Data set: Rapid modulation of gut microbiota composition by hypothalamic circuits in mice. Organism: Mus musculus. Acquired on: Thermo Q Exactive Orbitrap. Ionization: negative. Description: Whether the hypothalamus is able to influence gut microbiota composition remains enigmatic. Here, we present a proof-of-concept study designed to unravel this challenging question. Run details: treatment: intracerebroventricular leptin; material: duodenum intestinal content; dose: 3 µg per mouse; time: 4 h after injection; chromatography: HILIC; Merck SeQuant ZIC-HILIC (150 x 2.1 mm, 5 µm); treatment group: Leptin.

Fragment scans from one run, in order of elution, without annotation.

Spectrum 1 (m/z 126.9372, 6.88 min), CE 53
122.630 390
109.918 352
94.228 424
91.238 389
86.939 386
85.827 345
82.947 999
75.698 318
73.822 323
66.798 321
62.140 381
51.190 299

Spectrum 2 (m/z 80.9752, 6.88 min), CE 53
63.533 909
62.367 999
58.586 890
55.368 994

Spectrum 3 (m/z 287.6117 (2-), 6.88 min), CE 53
554.704 169
478.261 181
394.275 140
335.436 142
264.451 136
218.619 136
205.830 137
198.299 142
194.843 134
185.228 128
177.306 128
129.157 125
100.368 132
96.961 999
91.991 932
79.958 739
67.517 108
51.186 113

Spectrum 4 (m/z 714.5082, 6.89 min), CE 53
714.514 397
652.523 215
493.020 226
461.494 207
339.410 232
94.031 185
91.993 795
91.987 361
78.959 999
64.088 150

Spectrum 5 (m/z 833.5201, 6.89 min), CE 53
691.233 104
651.836 91
542.928 89
183.898 81
91.988 189
78.959 999

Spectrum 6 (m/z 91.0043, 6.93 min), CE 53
54.588 999

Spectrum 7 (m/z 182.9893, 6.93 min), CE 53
112.987 248
68.996 999

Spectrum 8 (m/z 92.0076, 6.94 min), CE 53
71.044 939
55.577 913
55.407 909
53.642 864
50.767 999

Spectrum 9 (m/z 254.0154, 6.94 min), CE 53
91.991 41
61.988 999

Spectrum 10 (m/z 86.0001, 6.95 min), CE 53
86.000 999
68.781 119
68.190 124
57.015 112
56.858 110
55.697 109
53.688 105

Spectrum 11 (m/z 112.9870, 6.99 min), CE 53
112.987 49
68.996 999

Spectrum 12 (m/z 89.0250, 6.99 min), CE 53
89.025 999
87.009 16
81.558 12
71.014 33
70.179 13

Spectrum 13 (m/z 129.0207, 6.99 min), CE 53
121.142 203
110.151 212
84.944 999
67.019 244

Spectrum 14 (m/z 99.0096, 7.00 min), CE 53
74.582 245
71.014 999
68.154 262
67.228 271
54.929 292
53.808 239

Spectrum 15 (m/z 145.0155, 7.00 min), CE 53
135.875 639
126.089 779
122.017 575
105.028 611
91.993 999
91.988 771

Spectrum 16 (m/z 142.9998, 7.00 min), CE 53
143.000 999
123.502 590
116.487 604
95.392 675
91.992 750
85.534 625
70.798 552
63.629 531
59.074 504
51.418 537

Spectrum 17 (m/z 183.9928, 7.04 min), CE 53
113.990 187
112.987 135
69.999 531
68.996 999

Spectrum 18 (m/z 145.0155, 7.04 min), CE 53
105.181 240
91.990 999
59.023 214
51.888 195

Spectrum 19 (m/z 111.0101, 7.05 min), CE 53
91.995 754
91.988 999
83.014 815
82.098 329
66.098 359
55.019 377

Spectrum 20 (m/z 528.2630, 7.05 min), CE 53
247.766 36
124.009 39
106.982 73
91.993 45
80.966 122
80.958 45
79.958 999

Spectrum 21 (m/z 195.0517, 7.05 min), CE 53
126.034 318
91.990 999
80.966 338
76.937 283
59.014 446

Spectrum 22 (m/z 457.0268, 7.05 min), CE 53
425.980 287
377.074 654
297.113 999
267.061 345
253.123 754
156.829 312
143.052 348
119.106 296
107.052 707
91.990 335
78.959 294
61.893 239
52.071 245

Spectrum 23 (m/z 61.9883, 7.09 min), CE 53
61.988 999

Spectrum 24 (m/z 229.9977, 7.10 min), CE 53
200.001 49
197.866 49
183.993 92
116.109 41
113.990 128
112.987 109
91.991 56
70.003 42
69.999 284
68.996 999
55.994 32

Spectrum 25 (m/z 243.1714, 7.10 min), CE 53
243.171 999
183.172 611
130.578 677
121.913 551
66.200 551
65.675 514

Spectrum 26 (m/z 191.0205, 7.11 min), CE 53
112.989 935
91.990 999
87.009 342
83.014 325
79.062 280
71.014 790
65.098 280
64.084 310
59.014 690

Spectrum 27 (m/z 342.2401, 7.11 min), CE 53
342.242 999
199.181 575
160.893 561
130.088 699
91.991 937
79.958 471
59.022 365

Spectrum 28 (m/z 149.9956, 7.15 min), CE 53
149.996 985
135.099 539
106.006 999
91.991 658
64.934 457

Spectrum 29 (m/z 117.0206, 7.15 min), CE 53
117.021 239
99.010 82
91.990 139
73.030 999
59.014 161

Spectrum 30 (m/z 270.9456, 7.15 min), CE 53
78.919 999

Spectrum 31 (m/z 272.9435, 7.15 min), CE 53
80.917 999

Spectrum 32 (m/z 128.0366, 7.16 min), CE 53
128.037 893
91.994 461
91.989 999
58.066 303

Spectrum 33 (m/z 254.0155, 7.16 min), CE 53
156.003 44
104.993 43
88.898 36
80.917 279
78.919 246
77.987 44
67.046 46
64.899 39
62.986 65
61.988 999

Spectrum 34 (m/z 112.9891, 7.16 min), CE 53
112.987 35
68.996 999

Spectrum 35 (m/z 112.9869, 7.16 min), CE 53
112.987 36
68.996 999

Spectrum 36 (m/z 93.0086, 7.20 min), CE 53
93.010 999
65.015 969
50.813 296

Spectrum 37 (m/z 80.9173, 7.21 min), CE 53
80.917 999

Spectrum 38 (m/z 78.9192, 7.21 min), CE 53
78.919 999

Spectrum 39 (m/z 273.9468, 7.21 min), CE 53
80.917 999

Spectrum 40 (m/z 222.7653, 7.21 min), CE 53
222.765 704
80.917 749
78.919 999
58.941 34

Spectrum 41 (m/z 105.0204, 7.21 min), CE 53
105.021 999
91.993 127
91.988 150
75.009 372
72.994 300
59.944 95
59.014 263

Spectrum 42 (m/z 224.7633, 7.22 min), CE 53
224.764 464
114.072 33
91.991 101
80.917 999
78.919 265

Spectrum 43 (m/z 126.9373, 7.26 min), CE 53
91.990 32
82.947 257
80.917 999

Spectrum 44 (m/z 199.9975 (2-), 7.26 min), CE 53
189.158 99
184.884 92
131.537 95
121.031 560
119.052 369
114.441 91
91.991 135
79.958 999
57.976 160

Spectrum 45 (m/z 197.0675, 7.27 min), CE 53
151.063 999
118.935 466
71.014 814
58.023 409
57.912 444
50.933 425

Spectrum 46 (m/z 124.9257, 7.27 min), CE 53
96.961 148
91.991 47
84.155 33
78.919 999
78.355 34
62.760 32
59.680 31
55.662 36

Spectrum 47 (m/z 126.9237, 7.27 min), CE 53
82.947 236
80.917 999
57.907 36

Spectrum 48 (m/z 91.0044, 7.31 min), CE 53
74.202 901
73.466 999
70.492 888
54.535 708
50.202 812

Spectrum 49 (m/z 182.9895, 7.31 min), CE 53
112.987 248
68.996 999

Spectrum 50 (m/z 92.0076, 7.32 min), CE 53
58.306 922
51.270 803
50.959 999

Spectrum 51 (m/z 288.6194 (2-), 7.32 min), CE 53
567.243 35
480.278 182
471.423 35
288.620 147
280.395 35
182.143 37
175.303 38
124.009 49
106.982 42
96.961 999
84.117 33
80.965 79
79.958 748
74.919 35
67.577 32

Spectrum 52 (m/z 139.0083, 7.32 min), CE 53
91.990 70
80.966 999
79.957 31

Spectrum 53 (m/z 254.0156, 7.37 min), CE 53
61.988 999

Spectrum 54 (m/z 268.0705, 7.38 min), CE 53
136.037 941
135.033 999
127.036 250
126.032 485
109.025 219
109.019 36
108.022 370
93.030 314
93.023 80
92.026 500
67.002 64
66.018 52
65.999 163
65.015 135

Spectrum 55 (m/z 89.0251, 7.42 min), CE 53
89.025 999
87.010 25
82.854 14
71.014 22
61.497 13

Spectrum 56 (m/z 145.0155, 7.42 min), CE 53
119.103 196
115.869 178
101.026 409
91.990 999

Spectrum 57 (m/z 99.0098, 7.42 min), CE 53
91.994 999
91.988 553
71.014 492
64.963 182

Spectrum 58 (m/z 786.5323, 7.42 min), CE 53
786.533 112
283.265 166
279.233 38
152.997 45
78.959 999

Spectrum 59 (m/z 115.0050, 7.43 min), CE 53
91.994 561
91.989 747
71.014 999
61.994 408

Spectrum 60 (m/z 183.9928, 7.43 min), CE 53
173.181 86
113.990 294
112.987 119
105.857 78
91.991 80
80.966 151
69.999 477
68.996 999
60.047 72
53.061 62
